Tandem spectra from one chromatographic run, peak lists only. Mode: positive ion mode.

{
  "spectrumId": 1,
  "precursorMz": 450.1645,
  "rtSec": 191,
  "data": [[298.095,19],[280.086,13],[256.084,12],[239.075,13],[238.073,73],[220.060,27],[210.076,19],[197.057,12],[196.061,99],[194.084,11],[192.066,19],[182.045,49],[179.036,80],[178.051,100],[168.066,14],[161.025,11],[160.043,30],[152.071,10],[151.040,15],[150.056,53],[138.057,11],[136.040,31],[135.051,11],[134.061,28],[133.050,16],[129.106,12],[122.061,12],[106.067,10]]
}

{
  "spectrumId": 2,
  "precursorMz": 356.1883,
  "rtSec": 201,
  "data": [[356.190,77],[340.098,21],[339.099,40],[322.092,39],[321.088,100],[311.129,12],[296.101,23],[293.093,23],[285.117,15],[284.108,14],[280.108,18],[279.102,13],[277.095,13],[251.122,10],[226.106,13],[225.104,10],[225.087,10],[214.111,13],[211.074,14],[200.139,14],[183.114,14],[176.074,13],[166.086,12],[160.037,10],[155.115,16],[154.052,15],[136.079,11],[129.101,14]]
}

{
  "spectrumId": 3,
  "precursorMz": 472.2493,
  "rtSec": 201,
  "data": [[472.246,100],[470.183,7],[455.225,14],[438.113,8],[427.207,7],[386.160,9],[363.184,7],[350.204,11],[332.185,9],[310.216,13],[276.122,9],[264.124,7],[256.059,7],[226.157,16],[222.113,8],[221.105,22],[220.098,18],[215.067,7],[209.121,9],[177.057,8],[171.112,8],[164.071,8],[163.039,7],[157.133,8],[138.099,7],[136.076,10],[129.102,24],[120.083,11]]
}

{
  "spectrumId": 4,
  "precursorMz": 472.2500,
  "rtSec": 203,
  "data": [[472.249,100],[470.202,19],[455.123,21],[454.211,22],[370.160,20],[332.201,23],[280.173,18],[275.097,21],[246.077,18],[223.105,18],[222.114,21],[221.106,20],[220.101,21],[215.136,18],[210.085,26],[185.164,20],[184.076,22],[176.077,18],[175.098,18],[175.063,18],[173.130,21],[161.046,24],[157.135,25],[157.093,18],[129.103,46],[124.047,22],[115.087,18],[110.070,26]]
}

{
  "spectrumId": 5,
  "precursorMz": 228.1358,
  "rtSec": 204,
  "data": [[213.107,2],[209.070,3],[201.098,3],[200.093,12],[199.089,61],[198.077,3],[182.080,17],[181.077,100],[180.070,6],[179.061,3],[159.149,3],[158.066,3],[156.070,3],[155.066,9],[154.066,49],[153.062,2],[152.120,3],[150.984,2],[145.068,4],[141.058,3],[132.087,2],[130.065,2],[129.072,2],[128.050,3],[127.057,5],[126.061,3],[124.087,2],[105.069,3]]
}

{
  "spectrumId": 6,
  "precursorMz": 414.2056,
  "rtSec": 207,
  "data": [[414.210,4],[397.092,4],[395.084,5],[367.173,6],[277.120,13],[274.124,18],[273.126,100],[262.127,6],[261.125,14],[261.094,6],[260.095,43],[257.097,4],[256.120,6],[255.112,23],[242.083,5],[227.116,5],[214.083,4],[213.101,4],[200.073,11],[190.089,5],[178.050,4],[168.067,8],[159.115,5],[138.093,41],[129.103,4],[124.076,7],[108.045,4],[107.051,5]]
}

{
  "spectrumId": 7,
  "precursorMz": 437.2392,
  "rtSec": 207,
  "data": [[437.237,100],[419.168,9],[394.151,10],[373.160,11],[366.659,9],[294.147,18],[293.150,16],[255.045,13],[249.120,9],[231.086,10],[230.084,11],[218.052,10],[202.095,9],[197.127,10],[190.089,11],[181.097,9],[181.056,12],[180.098,10],[176.093,10],[176.075,10],[148.040,9],[143.082,10],[129.101,15],[123.118,15],[121.102,11],[120.082,17],[110.075,20],[102.057,9]]
}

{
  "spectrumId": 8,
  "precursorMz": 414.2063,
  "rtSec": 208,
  "data": [[412.183,3],[395.093,3],[278.120,4],[277.119,22],[275.108,3],[274.127,15],[273.125,100],[261.097,10],[260.093,37],[259.110,3],[256.115,4],[255.115,21],[242.085,3],[232.098,2],[229.155,2],[227.117,5],[213.100,3],[200.072,12],[186.093,2],[185.164,4],[172.076,3],[168.066,8],[140.072,3],[139.094,6],[138.092,47],[124.077,5],[122.062,3],[108.044,4]]
}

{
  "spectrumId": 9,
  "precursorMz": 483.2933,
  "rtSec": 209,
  "data": [[481.233,28],[467.157,26],[462.306,26],[450.146,32],[422.220,28],[391.232,26],[356.117,28],[340.135,28],[326.144,38],[301.105,26],[293.160,28],[281.136,37],[278.114,29],[264.122,33],[241.093,27],[229.092,45],[215.139,74],[212.103,100],[183.154,39],[169.093,25],[167.081,49],[163.043,25],[159.108,25],[152.072,25],[150.057,70],[137.062,28],[136.077,55],[129.104,38]]
}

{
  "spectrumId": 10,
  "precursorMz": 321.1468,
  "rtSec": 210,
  "data": [[319.167,9],[286.104,8],[260.094,8],[257.095,12],[232.105,10],[228.093,12],[226.071,8],[221.085,9],[187.097,9],[186.095,9],[181.098,54],[178.082,13],[166.088,10],[165.073,19],[164.072,89],[163.088,47],[162.098,10],[155.082,9],[153.055,9],[150.056,21],[146.062,9],[136.077,100],[135.094,11],[129.104,13],[122.060,62],[120.084,11],[110.075,10],[108.081,18]]
}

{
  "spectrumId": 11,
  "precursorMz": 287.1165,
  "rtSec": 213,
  "data": [[287.117,63],[270.131,19],[269.130,74],[244.107,22],[243.090,66],[241.134,13],[229.094,14],[225.141,22],[216.111,13],[216.076,42],[199.138,15],[198.105,15],[198.069,40],[193.080,13],[189.107,12],[187.087,13],[173.107,100],[172.089,75],[158.081,13],[157.068,14],[156.013,25],[152.070,15],[146.093,14],[145.076,26],[130.063,15],[120.086,13],[108.047,17],[92.053,16]]
}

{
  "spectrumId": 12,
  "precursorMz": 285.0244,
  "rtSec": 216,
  "data": [[285.020,2],[270.133,3],[269.131,11],[266.053,2],[248.041,5],[241.134,3],[225.140,3],[219.045,3],[185.080,2],[184.074,2],[165.068,2],[158.067,2],[158.007,5],[157.015,7],[156.073,2],[156.013,92],[132.015,7],[130.017,16],[109.050,10],[108.046,100],[93.052,2],[92.051,23]]
}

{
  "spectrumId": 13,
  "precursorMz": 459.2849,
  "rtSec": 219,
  "data": [[441.133,37],[439.125,45],[425.084,35],[423.121,34],[415.147,33],[364.157,33],[317.199,42],[283.103,36],[271.105,35],[265.120,36],[229.152,43],[229.121,63],[229.047,38],[216.099,57],[215.142,34],[203.093,39],[201.127,100],[199.073,42],[187.146,55],[186.118,33],[180.099,37],[171.112,46],[156.103,49],[141.070,37],[136.076,71],[133.087,34],[129.104,38],[120.079,43]]
}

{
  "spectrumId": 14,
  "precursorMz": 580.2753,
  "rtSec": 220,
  "data": [[580.282,56],[578.222,30],[570.269,31],[451.244,35],[450.253,87],[433.226,26],[400.164,30],[304.183,30],[303.180,32],[298.123,28],[297.120,100],[294.163,47],[287.148,41],[285.133,41],[285.021,32],[281.108,28],[269.125,30],[268.111,29],[267.109,32],[231.113,53],[221.105,28],[186.088,63],[169.061,63],[156.014,38],[141.067,51],[120.082,77],[110.071,57],[101.071,40]]
}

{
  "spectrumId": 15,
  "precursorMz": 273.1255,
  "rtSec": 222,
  "data": [[258.160,17],[258.097,25],[257.094,21],[255.126,23],[254.120,19],[254.078,21],[242.093,16],[230.098,17],[229.098,100],[226.087,40],[216.087,28],[215.080,25],[212.073,70],[202.084,18],[201.106,22],[200.064,21],[197.054,17],[186.083,17],[186.058,22],[184.073,27],[172.076,35],[161.074,19],[157.106,22],[156.085,21],[152.073,24],[130.064,18],[110.071,23],[103.056,17]]
}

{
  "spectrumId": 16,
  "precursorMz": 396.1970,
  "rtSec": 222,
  "data": [[381.113,30],[380.106,32],[379.096,100],[377.145,24],[363.102,50],[362.092,59],[361.084,93],[350.209,28],[293.093,21],[288.021,21],[266.087,25],[244.063,24],[226.046,24],[214.161,21],[206.082,22],[201.122,21],[200.074,22],[197.123,23],[183.061,23],[182.120,27],[159.091,20],[136.079,25],[136.039,24],[134.100,21],[130.052,21],[120.081,57],[110.073,34],[107.051,25]]
}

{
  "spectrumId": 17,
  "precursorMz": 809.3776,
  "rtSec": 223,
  "data": [[809.381,16],[721.326,7],[720.330,12],[573.259,15],[566.286,8],[556.257,9],[555.245,27],[468.227,7],[467.217,15],[445.215,11],[444.214,25],[427.197,14],[426.202,22],[378.170,9],[344.166,8],[343.165,65],[330.170,11],[325.153,8],[312.158,11],[245.100,15],[244.095,100],[237.126,32],[231.101,20],[226.083,7],[216.099,25],[203.102,8],[201.124,11],[120.082,7]]
}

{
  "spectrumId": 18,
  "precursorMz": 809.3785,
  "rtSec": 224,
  "data": [[721.332,13],[720.335,14],[574.275,13],[573.256,23],[556.254,18],[555.250,39],[531.194,12],[467.215,20],[445.213,13],[444.210,27],[427.198,14],[426.202,27],[378.172,19],[344.169,26],[343.165,63],[326.135,13],[312.161,19],[273.136,14],[245.097,17],[244.093,100],[237.123,18],[231.095,19],[229.124,15],[226.079,12],[217.111,14],[216.100,37],[201.123,14],[120.084,15]]
}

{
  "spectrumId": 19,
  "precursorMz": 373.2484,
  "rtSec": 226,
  "data": [[354.134,4],[353.115,5],[335.103,8],[312.196,14],[311.094,4],[302.212,6],[255.115,7],[243.136,4],[242.152,6],[229.160,5],[215.139,4],[209.109,5],[189.126,27],[186.130,4],[185.131,24],[181.070,5],[171.112,11],[158.139,15],[157.135,100],[157.064,4],[149.061,4],[144.123,5],[143.119,44],[133.064,4],[132.102,30],[129.103,9],[120.083,7],[102.056,4]]
}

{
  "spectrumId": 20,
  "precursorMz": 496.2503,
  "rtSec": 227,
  "data": [[496.247,100],[493.270,13],[479.229,13],[476.130,9],[409.154,22],[408.147,70],[351.092,18],[325.109,11],[319.122,10],[317.119,9],[311.082,11],[309.075,12],[283.101,10],[280.173,18],[220.099,11],[217.079,9],[191.035,12],[185.094,10],[180.102,13],[175.038,47],[173.133,13],[169.060,10],[167.084,15],[166.086,12],[161.059,17],[149.064,19],[136.077,10],[129.104,9]]
}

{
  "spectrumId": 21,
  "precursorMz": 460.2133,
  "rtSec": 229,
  "data": [[460.214,6],[442.199,3],[318.117,19],[317.116,100],[304.082,3],[301.114,2],[300.109,17],[299.106,78],[286.075,2],[282.094,2],[281.095,7],[225.105,2],[138.093,5],[136.077,2],[126.092,4]]
}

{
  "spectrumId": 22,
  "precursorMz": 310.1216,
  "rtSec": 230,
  "data": [[310.121,17],[295.116,4],[294.119,5],[293.113,19],[292.158,3],[292.111,100],[276.086,3],[275.086,5],[265.094,3],[264.112,3],[247.088,6],[237.130,3],[231.116,3],[206.082,3],[189.094,3],[175.050,3],[163.054,5],[158.083,3],[157.080,5],[148.041,3],[147.060,3],[136.040,23],[134.026,3],[132.081,3],[131.069,9],[130.067,71],[120.083,5],[108.045,18]]
}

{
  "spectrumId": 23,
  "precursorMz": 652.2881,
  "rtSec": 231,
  "data": [[650.342,27],[649.333,32],[388.109,15],[375.148,24],[374.156,23],[338.147,21],[298.096,29],[273.120,15],[262.069,14],[256.103,15],[255.109,16],[254.105,100],[203.092,27],[196.060,24],[187.103,15],[185.083,35],[180.102,19],[179.053,17],[178.051,17],[166.048,17],[162.057,14],[160.041,33],[155.071,18],[154.053,27],[143.070,29],[129.056,19],[113.059,21],[97.029,39]]
}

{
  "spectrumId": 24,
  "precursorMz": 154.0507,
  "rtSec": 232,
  "data": [[154.051,8],[144.043,8],[137.051,8],[136.042,48],[132.999,6],[131.037,6],[131.015,5],[124.043,8],[109.049,8],[109.028,10],[108.044,100],[105.073,9],[94.063,10],[92.048,6],[91.054,7],[83.058,9],[49.902,8]]
}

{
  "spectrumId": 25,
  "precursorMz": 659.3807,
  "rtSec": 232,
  "data": [[472.266,6],[471.259,17],[453.251,12],[443.269,9],[426.244,6],[359.177,14],[358.177,61],[355.206,6],[341.150,8],[340.167,8],[330.179,9],[323.144,8],[302.212,7],[299.139,8],[288.138,11],[287.139,100],[271.142,7],[270.112,10],[217.107,9],[216.100,76],[200.107,7],[189.126,11],[188.107,7],[187.107,6],[185.132,7],[181.064,9],[157.137,8],[105.068,13]]
}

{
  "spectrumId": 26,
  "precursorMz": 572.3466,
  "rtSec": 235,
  "data": [[570.324,61],[569.320,100],[554.152,10],[553.165,9],[536.136,17],[529.223,30],[518.134,9],[511.215,13],[464.115,19],[446.100,16],[381.084,12],[368.138,17],[272.152,11],[271.137,18],[254.112,14],[253.128,13],[243.142,10],[213.121,11],[200.105,13],[190.090,16],[189.056,9],[180.069,10],[172.107,10],[166.083,11],[164.075,14],[155.084,14],[129.102,11],[120.081,10]]
}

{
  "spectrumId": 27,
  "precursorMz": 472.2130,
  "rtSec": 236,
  "data": [[472.213,3],[470.163,3],[452.187,3],[452.122,4],[451.117,4],[434.110,5],[433.105,4],[336.129,4],[335.127,8],[318.119,19],[317.116,100],[316.096,4],[309.112,3],[301.111,4],[300.110,14],[299.157,4],[299.105,57],[298.075,4],[282.102,3],[281.093,6],[243.131,3],[242.151,3],[242.118,3],[182.082,8],[180.103,3],[166.092,5],[138.093,8],[124.077,5]]
}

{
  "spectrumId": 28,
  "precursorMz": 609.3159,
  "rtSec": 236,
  "data": [[609.314,100],[607.267,14],[606.270,13],[529.149,11],[517.182,11],[410.146,13],[353.100,12],[345.189,11],[329.155,13],[328.094,12],[324.145,11],[302.152,11],[293.134,11],[292.105,11],[282.194,11],[273.128,12],[227.187,11],[225.085,11],[219.073,12],[212.100,14],[201.125,13],[189.034,12],[188.070,13],[187.110,11],[180.104,16],[159.091,12],[145.048,11],[120.082,14]]
}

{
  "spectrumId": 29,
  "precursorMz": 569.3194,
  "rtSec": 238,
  "data": [[569.319,100],[567.240,6],[561.752,4],[554.153,5],[552.171,16],[550.131,4],[535.172,4],[364.144,4],[342.144,4],[331.121,4],[262.072,4],[251.173,4],[250.124,8],[245.115,4],[229.157,4],[223.101,4],[215.136,4],[211.145,4],[200.102,4],[187.145,4],[186.089,5],[180.101,5],[177.064,4],[173.134,8],[162.092,4],[155.076,4],[139.041,4],[129.103,4]]
}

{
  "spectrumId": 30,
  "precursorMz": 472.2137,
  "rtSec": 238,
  "data": [[470.200,14],[452.124,22],[451.118,10],[433.104,10],[330.118,14],[329.116,15],[319.133,14],[318.121,27],[317.114,100],[311.100,21],[300.112,22],[299.105,58],[298.069,25],[295.129,11],[283.143,11],[281.090,14],[273.120,14],[243.134,12],[215.142,10],[213.166,10],[197.130,12],[164.073,10],[159.093,10],[139.094,11],[138.093,17],[126.091,11],[116.072,10],[108.079,11]]
}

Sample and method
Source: Homo sapiens
Mass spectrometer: maXis
Study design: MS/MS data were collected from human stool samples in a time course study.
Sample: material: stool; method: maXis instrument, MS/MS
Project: Human Stool Study from Human Stool
